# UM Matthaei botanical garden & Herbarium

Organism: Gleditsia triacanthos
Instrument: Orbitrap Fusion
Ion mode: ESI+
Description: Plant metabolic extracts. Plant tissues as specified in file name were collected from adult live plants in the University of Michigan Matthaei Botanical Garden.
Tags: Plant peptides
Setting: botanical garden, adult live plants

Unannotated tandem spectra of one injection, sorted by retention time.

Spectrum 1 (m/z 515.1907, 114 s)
336.9074|11;332.1339|87;314.1248|21;247.3104|4;188.1348|4;184.0637|100;152.0703|5;104.1073|20;61.0528|3;52.0275|3

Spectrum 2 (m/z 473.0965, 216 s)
473.0970|100;381.0690|7;363.0594|90;347.0641|11;345.0489|13;329.0543|24;273.0280|8;261.0279|8;237.0279|50;219.0175|40

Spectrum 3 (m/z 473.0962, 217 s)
473.0973|100;363.0595|87;347.0656|9;345.0491|15;329.0540|21;311.0524|7;273.0277|9;261.0291|6;237.0278|42;219.0173|35

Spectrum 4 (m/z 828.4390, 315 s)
828.4369|100;591.3045|8;337.0012|12;336.9671|11;218.0054|6;82.0246|6;58.0881|5

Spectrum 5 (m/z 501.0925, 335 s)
381.0696|90;363.0589|100;303.0389|59;261.0271|37;185.0115|58;177.0552|67;85.0289|29;60.0747|25

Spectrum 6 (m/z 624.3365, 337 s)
624.3345|100;530.0672|2;510.2676|17;414.2096|13;398.2145|3;337.0063|4;336.9716|4;82.9032|2;71.9289|2;67.9687|2

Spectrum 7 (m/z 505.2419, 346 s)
505.2375|100;408.2107|50;337.0109|10;336.9736|9;202.0444|19;201.0366|53;185.0417|12;156.0388|6;113.0209|24;112.0135|6

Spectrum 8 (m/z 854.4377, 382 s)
612.2567|3;495.2946|84;477.2840|17;395.8571|3;285.1693|100;267.1588|78;229.1435|8;183.1387|4;165.1273|13;147.1166|5

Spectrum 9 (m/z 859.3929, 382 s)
859.3926|100;849.6943|7;631.2578|34;555.2184|7;514.8209|8;501.2602|9;469.2098|7;337.0403|13;337.0033|17;82.9212|9

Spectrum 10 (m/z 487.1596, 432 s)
415.1009|17;397.0925|34;379.0807|74;367.0811|17;361.0692|35;337.0716|56;313.0703|52;295.0598|39;283.0598|100;271.0601|15

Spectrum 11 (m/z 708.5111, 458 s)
663.4534|69;607.3905|95;551.3279|100;495.2654|90;455.8011|3;439.2019|12;438.3444|30;437.3408|16;383.1438|2;57.0705|3

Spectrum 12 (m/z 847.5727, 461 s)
847.5723|60;667.6359|2;569.2761|100;568.2676|30;184.0735|8;95.0859|2

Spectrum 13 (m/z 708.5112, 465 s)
663.4528|65;607.3906|94;551.3282|100;495.2656|94;439.2033|11;438.3445|26;437.3413|15;57.0706|2

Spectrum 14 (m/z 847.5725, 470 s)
847.5718|70;569.2756|100;568.2677|29;537.2493|4;184.0728|4

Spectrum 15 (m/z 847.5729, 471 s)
847.5724|59;569.2758|100;568.2678|31;537.2493|2;184.0738|4

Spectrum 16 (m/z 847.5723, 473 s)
847.5717|63;569.2756|100;568.2674|32;537.2500|2;184.0733|3

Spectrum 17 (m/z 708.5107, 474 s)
663.4530|58;607.3907|83;551.3282|100;495.2657|90;439.2046|12;438.3446|22;437.3406|11;184.0731|2;57.0705|2

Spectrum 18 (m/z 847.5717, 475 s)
847.5720|66;569.2754|100;568.2676|33;537.2507|3;509.2535|2;184.0732|2

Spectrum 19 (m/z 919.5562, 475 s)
919.5516|50;641.2596|100;640.2514|29;623.2496|49;609.2349|22;607.2527|20;591.2615|27;581.2387|41;575.2638|20;563.2269|20

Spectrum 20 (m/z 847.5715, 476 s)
847.5720|73;569.2756|100;568.2676|33

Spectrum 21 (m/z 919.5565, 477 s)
919.5528|64;901.5452|26;641.2598|100;640.2483|32;623.2478|56;609.2362|24;591.2618|26;581.2405|49;575.2651|28;563.2297|24

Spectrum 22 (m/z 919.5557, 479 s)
919.5518|63;901.5455|21;641.2596|100;640.2511|28;623.2486|56;609.2325|24;591.2607|31;581.2369|43;575.2641|27;563.2272|26

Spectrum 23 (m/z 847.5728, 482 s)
847.5720|69;667.6352|2;569.2755|100;568.2678|32;537.2492|3;81.0702|2

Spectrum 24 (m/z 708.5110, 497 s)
708.5016|3;663.4530|65;607.3908|89;551.3283|100;495.2656|93;439.2026|13;438.3451|13;437.3418|6

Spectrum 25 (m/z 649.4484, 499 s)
369.2245|4;299.1824|10;283.1510|5;269.1718|10;253.1405|65;223.1300|100;207.0988|51;193.1196|35;177.0882|91;131.1066|5

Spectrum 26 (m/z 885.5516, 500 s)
885.5488|61;857.5563|11;607.2544|100;606.2467|19;579.2593|8;547.2335|69

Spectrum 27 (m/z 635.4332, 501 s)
253.1406|39;239.1248|18;223.1300|88;209.1146|11;207.0988|45;193.1197|37;179.1039|31;177.0882|100;163.0726|22;131.1068|6

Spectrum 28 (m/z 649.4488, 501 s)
369.2248|6;299.1826|9;283.1517|3;269.1721|9;253.1405|64;223.1301|100;207.0989|53;193.1196|36;177.0883|99;131.1068|5

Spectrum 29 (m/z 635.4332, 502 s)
253.1406|34;239.1250|21;223.1301|89;209.1145|10;207.0988|47;193.1196|38;179.1039|35;177.0883|100;163.0726|23;131.1066|6

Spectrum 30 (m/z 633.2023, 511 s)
633.2044|59;615.1918|82;471.1818|43;453.1712|20;407.1888|39;372.9879|100;354.9789|28;335.2577|66;333.1507|82;298.9513|19
